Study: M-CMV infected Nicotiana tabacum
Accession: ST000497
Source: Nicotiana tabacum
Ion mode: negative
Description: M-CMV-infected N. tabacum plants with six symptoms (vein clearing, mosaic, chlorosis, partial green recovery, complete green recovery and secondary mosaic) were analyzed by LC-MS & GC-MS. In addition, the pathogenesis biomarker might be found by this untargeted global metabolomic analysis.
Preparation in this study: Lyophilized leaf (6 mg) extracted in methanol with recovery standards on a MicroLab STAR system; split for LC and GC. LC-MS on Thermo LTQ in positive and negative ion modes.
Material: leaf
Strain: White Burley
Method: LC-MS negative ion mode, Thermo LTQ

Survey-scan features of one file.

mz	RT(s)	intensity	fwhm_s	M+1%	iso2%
364.3	225	5.2e2	7	-	-
321.1	225	3.3e3	2	-	-
243.1	225	2.5e3	5	-	-
252.3	225	7.5e2	5	-	-
388.3	225	6.0e2	5	-	-
367.2	225	5.8e2	14	-	-
224.1	225	5.8e2	5	-	-
397.2	225	5.4e2	4	-	-
253.2	226	2.3e3	3	-	-
267.1	226	1.0e3	4	-	-
703.5	226	9.8e2	3	-	-
403.1	226	8.5e2	5	-	-
351.4	226	6.6e2	9	-	-
604.8	226	5.4e2	6	-	-
938.2	226	2.9e3	2	47	13
587.4	226	1.2e3	3	41	-
293.2	226	6.3e2	7	-	-
609.1	226	5.5e2	8	-	-
576.4	227	2.0e3	2	29	19
337.2	227	1.5e3	2	37	-
351.0	227	6.3e2	15	-	-
539.0	227	5.9e2	3	-	-
289.1	227	3.2e3	2	21	-
444.4	227	2.8e3	2	-	-
373.1	227	1.2e3	2	32	-
394.3	227	6.4e2	5	-	-
527.4	227	5.4e2	7	-	-
821.2	228	5.2e3	3	37	-
461.3	228	1.2e3	3	-	-
852.3	228	1.1e3	2	52	-
387.3	228	1.0e3	5	-	-
696.4	228	8.7e2	3	51	-
400.5	228	6.4e2	2	-	-
447.3	228	6.0e2	3	-	-
335.1	228	5.8e2	13	-	-
535.4	228	5.1e2	15	-	-
698.4	228	1.4e3	3	-	-
280.5	228	1.2e3	3	-	-
313.2	228	1.1e3	3	-	-
415.3	228	8.1e2	5	-	-
409.0	228	7.6e2	5	-	-
439.1	229	2.4e3	2	39	-
132.1	229	1.7e3	71	-	-
441.2	229	1.6e3	2	-	-
453.5	229	1.6e3	3	-	-
847.4	229	1.2e3	3	50	-
456.4	229	1.1e3	3	-	-
984.3	229	7.8e2	3	-	-
341.3	229	3.6e3	2	-	-
417.0	229	2.5e3	2	-	-
319.4	229	2.3e3	2	-	-
878.9	229	2.2e3	2	49	26
897.4	229	2.1e3	2	53	-
825.4	229	1.5e3	4	54	-
435.3	229	1.0e3	3	-	-
901.1	229	7.6e2	4	86	-
345.3	229	7.5e2	4	-	-
864.4	229	7.2e2	6	-	-
869.3	229	6.4e2	4	-	-
856.1	229	5.8e2	4	-	-
918.8	229	5.8e2	4	-	-
436.4	229	5.6e2	4	-	-
178.3	230	1.7e3	5	-	-
339.3	230	1.3e3	3	-	-
865.4	230	6.6e2	6	-	-
652.0	230	6.0e2	6	55	-
559.4	230	5.8e2	2	-	-
855.7	230	5.3e2	4	-	-
983.5	230	5.2e2	5	-	-
370.1	230	1.9e3	3	-	-
372.0	230	8.4e2	3	-	-
483.3	230	6.9e2	4	-	-
362.4	230	6.6e2	2	-	-
636.5	231	9.8e2	5	51	-
257.2	231	7.3e2	27	-	-
635.3	231	6.9e2	3	-	-
258.4	231	6.5e2	6	-	-
613.6	231	5.8e2	4	-	-
594.8	231	5.5e2	6	-	-
521.2	231	5.4e2	10	-	-
254.5	231	2.8e3	13	-	-
793.5	231	8.3e2	4	39	-
484.2	231	7.4e2	4	-	-
368.3	231	6.4e2	6	-	-
688.5	231	6.0e2	4	-	-
612.6	231	5.2e2	10	-	-
285.3	232	4.7e3	3	21	-
301.3	232	2.0e3	3	29	-
355.2	232	1.2e3	2	-	-
343.4	232	1.2e3	3	-	-
391.2	232	1.2e3	5	-	-
509.3	232	6.5e2	4	-	-
372.8	232	6.1e2	4	-	-
407.3	232	5.9e2	4	-	-
412.3	232	5.3e2	8	-	-
822.4	232	1.6e3	3	-	-
288.1	232	1.1e3	2	-	-
429.3	232	8.9e2	3	-	-
220.2	232	8.1e2	3	-	-
474.9	232	7.6e2	3	-	-
655.5	232	6.5e2	9	-	-
453.3	233	2.2e3	2	26	-
468.5	233	1.0e3	4	-	-
192.2	233	6.2e2	20	-	-
477.3	233	5.7e2	5	-	-
472.4	233	1.5e3	2	-	-
586.9	233	1.4e3	3	-	-
871.4	233	1.3e3	4	46	-
315.1	233	1.3e3	4	-	-
843.4	233	8.7e2	5	46	-
377.2	233	7.1e2	12	-	-
609.3	233	5.6e2	7	-	-
827.4	234	3.7e3	3	44	17
849.4	234	2.1e3	4	38	-
402.2	234	2.0e3	3	-	-
312.4	234	1.1e3	3	-	-
295.2	234	8.6e2	8	-	-
597.5	234	7.1e2	3	-	-
512.1	234	6.7e2	3	-	-
590.4	234	6.2e2	4	-	-
651.5	234	5.2e2	6	-	-
449.3	234	3.1e3	3	31	-
659.3	234	1.9e3	3	37	27
486.8	234	6.1e2	8	-	-
555.3	234	5.2e2	10	-	-
733.2	235	2.1e3	2	36	-
445.3	235	1.0e3	3	-	-
437.2	235	7.6e2	5	46	-
388.6	235	6.2e2	4	-	-
527.5	235	5.2e2	7	-	-
277.2	235	2.0e3	4	-	-
278.3	235	7.4e2	4	-	-
310.4	236	7.9e2	5	-	-
340.3	236	5.8e2	5	-	-
481.2	236	1.9e3	4	-	-
906.4	236	1.2e3	4	56	-
467.3	236	8.6e2	4	-	-
364.4	236	7.4e2	6	-	-
287.1	236	5.7e2	11	-	-
332.9	236	5.1e2	6	-	-
249.1	237	2.2e3	5	-	-
221.1	237	1.6e3	4	-	-
598.5	237	1.3e3	2	27	-
818.8	237	1.1e3	8	-	-
342.3	237	7.5e2	6	-	-
426.0	237	7.3e2	4	-	-
496.7	237	7.3e2	4	-	-
462.4	237	6.3e2	10	-	-
552.6	237	5.9e2	9	-	-
825.4	237	5.2e2	6	-	-
853.4	237	5.2e2	5	-	-
217.1	237	5.1e2	8	-	-
803.3	237	3.7e3	2	56	-
601.4	237	1.5e3	2	39	-
294.1	237	1.4e3	3	-	-
178.2	237	1.1e3	6	-	-
440.8	237	1.0e3	5	-	-
96.1	237	9.2e2	13	-	-
300.4	237	9.1e2	3	-	-
296.2	237	6.9e2	4	-	-
365.2	237	6.1e2	19	-	-
304.8	237	6.0e2	4	-	-
379.1	237	5.9e2	15	-	-
393.1	237	5.9e2	5	-	-
252.2	237	5.8e2	6	-	-
628.5	237	5.7e2	6	-	-
268.1	238	1.2e3	3	-	-
539.2	238	5.5e2	8	-	-
537.3	238	6.1e2	4	-	-
536.4	238	5.6e2	18	-	-
611.4	238	5.5e2	11	-	-
639.5	238	5.2e2	10	-	-
250.3	239	1.6e3	6	-	-
289.1	239	1.1e3	3	-	-
469.3	239	1.0e3	6	-	-
160.2	239	9.2e2	12	-	-
517.3	239	8.6e2	4	-	-
222.2	239	5.8e2	11	-	-
334.4	239	5.1e2	19	-	-
842.3	239	7.7e2	2	-	-
524.5	239	6.3e2	6	-	-
574.9	239	6.0e2	4	-	-
849.4	240	1.7e3	2	-	-
387.0	240	1.6e3	3	-	-
489.4	240	1.2e3	3	-	-
362.2	240	9.1e2	3	-	-
634.5	240	8.1e2	6	-	-
409.2	240	7.0e2	5	-	-
206.2	240	5.9e2	13	-	-
963.5	240	5.8e2	2	-	-
518.4	240	5.3e2	15	-	-
504.3	240	5.2e2	4	-	-
388.1	240	8.3e2	4	-	-
270.2	240	7.0e2	18	-	-
549.1	240	5.6e2	11	-	-
333.2	240	5.6e2	10	-	-
821.4	241	2.9e3	4	35	19
655.4	241	9.9e2	2	56	-
980.5	241	8.3e2	3	-	-
485.2	241	7.3e2	4	-	-
